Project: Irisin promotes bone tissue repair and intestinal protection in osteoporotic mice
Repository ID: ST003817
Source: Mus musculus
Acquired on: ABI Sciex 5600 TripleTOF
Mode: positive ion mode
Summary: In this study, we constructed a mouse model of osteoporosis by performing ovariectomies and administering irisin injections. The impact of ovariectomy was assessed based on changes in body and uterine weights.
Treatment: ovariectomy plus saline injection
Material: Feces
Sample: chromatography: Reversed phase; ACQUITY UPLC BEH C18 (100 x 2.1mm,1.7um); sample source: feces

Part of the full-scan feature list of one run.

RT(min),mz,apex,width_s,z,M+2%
0.84,217.1300,8.2e6,2,-,-
0.84,219.1344,8.0e6,7,-,-
0.84,313.1510,7.9e6,3,-,-
0.84,152.0566,7.7e6,3,-,-
0.84,307.1869,7.7e6,3,-,-
0.84,248.1134,7.3e6,4,-,-
0.84,218.1028,7.1e6,7,-,-
0.84,168.1134,7.1e6,3,-,-
0.84,84.0814,6.9e6,7,-,-
0.84,203.1029,6.8e6,6,-,-
0.84,230.1141,5.8e6,3,-,-
0.84,236.1134,5.5e6,6,-,-
0.84,285.1450,5.4e6,3,-,-
0.84,158.0927,5.2e6,4,-,-
0.84,336.1660,5.2e6,3,-,-
0.84,184.0720,5.1e6,7,-,-
0.84,219.0980,4.8e6,3,-,-
0.84,246.1090,4.7e6,5,-,-
0.84,234.1340,4.6e6,4,-,-
0.84,361.1726,4.5e6,3,-,-
0.84,176.1284,4.5e6,5,-,-
0.84,255.1344,4.4e6,3,-,-
0.84,178.1441,4.3e6,3,-,-
0.84,243.1346,4.2e6,6,-,-
0.84,514.2139,4.2e6,3,-,-
0.84,233.1138,4.0e6,11,-,-
0.84,335.1456,4.0e6,3,-,-
0.84,95.0609,4.0e6,3,-,-
0.84,228.0982,3.7e6,4,-,-
0.84,138.0550,3.6e6,6,-,-
0.84,260.1247,3.5e6,4,-,-
0.84,231.1342,3.5e6,3,-,-
0.84,203.1143,3.5e6,3,-,-
0.84,363.1767,3.3e6,3,-,-
0.84,263.1607,3.2e6,4,-,-
0.84,167.0930,3.2e6,3,-,-
0.84,260.1609,3.2e6,3,-,-
0.84,216.1235,3.1e6,3,-,-
0.84,277.1400,3.1e6,5,-,-
0.84,315.1554,3.1e6,3,-,-
0.84,206.1028,3.0e6,15,-,-
0.84,168.0658,3.0e6,5,-,-
0.84,321.1659,3.0e6,3,-,-
0.84,303.1557,2.9e6,7,-,-
0.84,291.1556,2.9e6,3,-,-
0.84,364.1611,2.7e6,3,-,-
0.84,271.1293,2.7e6,3,-,-
0.84,290.1352,2.6e6,3,-,-
0.84,302.1353,2.6e6,4,-,-
0.84,157.0974,2.5e6,4,-,-
0.84,233.1500,2.5e6,6,-,-
0.84,294.1190,2.4e6,7,-,-
0.84,361.0540,2.4e6,12,-,-
0.84,170.0815,2.4e6,5,-,-
0.84,199.1081,2.4e6,8,-,-
0.84,338.1562,2.4e6,14,-,-
0.84,258.1454,2.3e6,6,-,-
0.84,305.1352,2.3e6,5,-,-
0.84,222.0878,2.3e6,3,-,-
0.84,274.1403,2.2e6,3,-,-
0.84,263.1244,2.2e6,4,-,-
0.84,159.1129,2.2e6,3,-,-
0.84,216.0983,2.0e6,4,-,-
0.84,381.1875,2.0e6,4,-,-
0.84,245.1502,2.0e6,6,-,-
0.84,135.0530,1.9e6,9,-,-
0.84,289.1508,1.9e6,4,-,-
0.84,241.1189,1.9e6,4,-,-
0.84,260.1136,1.8e6,6,-,-
0.84,319.1617,1.5e6,11,-,-
0.84,269.1139,1.5e6,9,-,-
0.84,127.0389,1.4e6,9,-,-
0.84,315.1666,1.4e6,3,-,-
0.84,205.0823,1.3e6,20,-,-
0.85,186.0877,9.0e6,3,-,-
0.85,246.1341,8.4e6,3,-,-
0.85,217.1187,7.7e6,3,-,-
0.85,144.1021,7.0e6,11,-,-
0.85,203.1394,7.0e6,3,-,-
0.85,245.1138,6.8e6,4,-,-
0.85,213.1238,6.7e6,5,-,-
0.85,231.0980,6.0e6,3,-,-
0.85,227.1395,6.0e6,4,-,-
0.85,259.1295,5.5e6,4,-,-
0.85,227.1031,5.0e6,3,-,-
0.85,301.1512,4.5e6,3,-,-
0.85,261.1451,4.3e6,7,-,-
0.85,140.0536,4.3e6,3,-,-
0.85,244.1296,4.2e6,5,-,-
0.85,172.0971,4.1e6,5,-,-
0.85,202.1077,4.0e6,5,-,-
0.85,220.0821,3.9e6,13,-,-
0.85,177.0873,3.7e6,4,-,-
0.85,129.1024,3.5e6,5,-,-
0.85,158.0815,3.3e6,11,-,-
0.85,220.1184,3.3e6,5,-,-
0.85,201.0872,2.9e6,4,-,-
0.85,275.1243,2.8e6,4,-,-
0.85,179.0819,2.8e6,3,-,-
0.85,189.0874,2.7e6,13,-,-
0.85,274.0925,2.3e6,3,-,-
0.85,218.1140,2.2e6,5,-,-
0.85,288.1195,2.0e6,3,-,-
0.85,186.1127,1.7e6,4,-,-
0.85,230.1029,1.7e6,7,-,-
0.85,349.1612,1.6e6,6,-,-
0.86,234.0978,6.9e6,15,-,-
0.86,274.1039,6.8e6,3,-,-
0.86,102.1282,6.5e6,4,-,-
0.86,256.0934,4.0e6,5,-,-
0.86,208.0643,3.3e6,3,-,-
0.86,202.0714,3.2e6,15,-,-
0.86,312.1117,3.0e6,5,-,-
0.86,76.0400,1.6e6,7,-,-
0.87,133.0320,8.1e6,5,-,-
0.87,165.0070,7.6e6,7,-,-
0.87,106.0503,5.4e6,19,-,-
0.87,242.0431,3.5e6,6,-,-
0.87,141.0308,3.2e6,8,-,-
0.87,241.1552,2.9e6,4,-,-
0.87,282.1190,2.8e6,15,-,-
0.87,153.0410,2.3e6,5,-,-
0.87,104.0533,1.9e6,5,-,-
0.87,113.5380,1.9e6,7,-,-
0.87,180.0870,1.8e6,20,-,-
0.87,139.0167,1.1e6,3,-,-
0.88,102.0301,8.1e6,7,-,-
0.88,129.0131,7.3e6,4,-,-
0.88,101.5316,7.1e6,6,-,-
0.88,138.0183,7.1e6,4,-,-
0.88,102.0554,6.6e6,15,-,-
0.88,89.5234,5.3e6,5,-,-
0.88,120.5234,4.6e6,4,-,-
0.88,160.0280,4.3e6,7,-,-
0.88,131.0326,4.2e6,5,-,-
0.88,165.0550,3.8e6,3,-,-
0.88,136.0757,3.2e6,3,-,-
0.88,80.5181,3.1e6,7,-,-
0.88,161.5442,2.8e6,6,-,-
0.88,114.0403,2.8e6,4,-,-
0.88,101.5329,2.8e6,5,-,-
0.88,142.0352,2.6e6,7,-,-
0.88,120.0249,2.6e6,4,-,-
0.88,97.0231,2.2e6,3,-,-
0.88,106.0283,2.2e6,5,-,-
0.88,205.1187,2.1e6,9,-,-
0.88,119.0014,2.0e6,4,-,-
0.88,134.0198,1.9e6,5,-,-
0.88,137.0119,1.7e6,8,-,-
0.88,92.5265,1.6e6,8,-,-
0.88,193.0386,1.6e6,5,-,-
0.88,179.0227,1.6e6,5,-,-
0.88,152.5388,1.6e6,6,-,-
0.88,117.5362,1.5e6,3,-,-
0.88,177.0073,1.4e6,4,-,-
0.88,161.0120,1.4e6,6,-,-
0.88,149.0198,1.2e6,11,-,-
0.88,89.5455,1.2e6,9,-,-
0.88,78.5297,1.1e6,3,-,-
0.90,110.5196,8.6e6,5,-,-
0.90,226.0691,3.7e6,7,-,-
0.90,100.1126,3.3e6,4,-,-
0.90,168.0202,3.0e6,3,-,-
0.90,113.0398,2.5e6,4,-,-
0.90,93.0249,2.1e6,6,-,-
0.90,187.0581,1.8e6,12,-,-
0.90,116.9775,1.7e6,5,-,-
0.90,131.5334,1.5e6,7,-,-
0.90,221.0334,1.5e6,5,-,-
0.90,133.0975,1.4e6,6,-,-
0.90,164.5313,1.2e6,9,-,-
0.90,96.5311,1.1e6,3,-,-
0.90,192.0471,1.1e6,7,-,-
0.90,212.5691,1.0e6,8,-,-
0.90,152.5133,1.0e6,5,-,-
0.90,167.0047,1.0e6,4,-,-
0.90,251.0439,9.2e5,4,-,-
0.91,100.0148,9.1e6,5,-,-
0.91,159.0767,8.2e6,15,-,-
0.91,88.5069,7.9e6,5,-,-
0.91,252.1084,7.3e6,15,-,-
0.91,162.9740,7.3e6,5,-,-
0.91,212.0535,6.8e6,3,-,-
0.91,84.0450,6.2e6,15,-,-
0.91,97.5121,5.9e6,7,-,-
0.91,294.1553,5.7e6,5,-,-
0.91,190.0714,5.1e6,4,-,-
0.91,228.0274,4.6e6,3,-,-
0.91,240.9882,4.4e6,5,-,-
0.91,147.0767,4.3e6,15,-,-
0.91,166.0536,3.8e6,16,-,-
0.91,233.0511,3.3e6,14,-,-
0.91,192.1386,2.7e6,6,-,-
0.91,204.0007,2.7e6,5,-,-
0.91,116.0057,2.6e6,5,-,-
0.91,276.1448,2.2e6,4,-,-
0.91,276.1085,2.0e6,7,-,-
0.91,122.0452,1.9e6,3,-,-
0.91,422.1064,1.7e6,6,-,-
0.91,214.9817,1.7e6,5,-,-
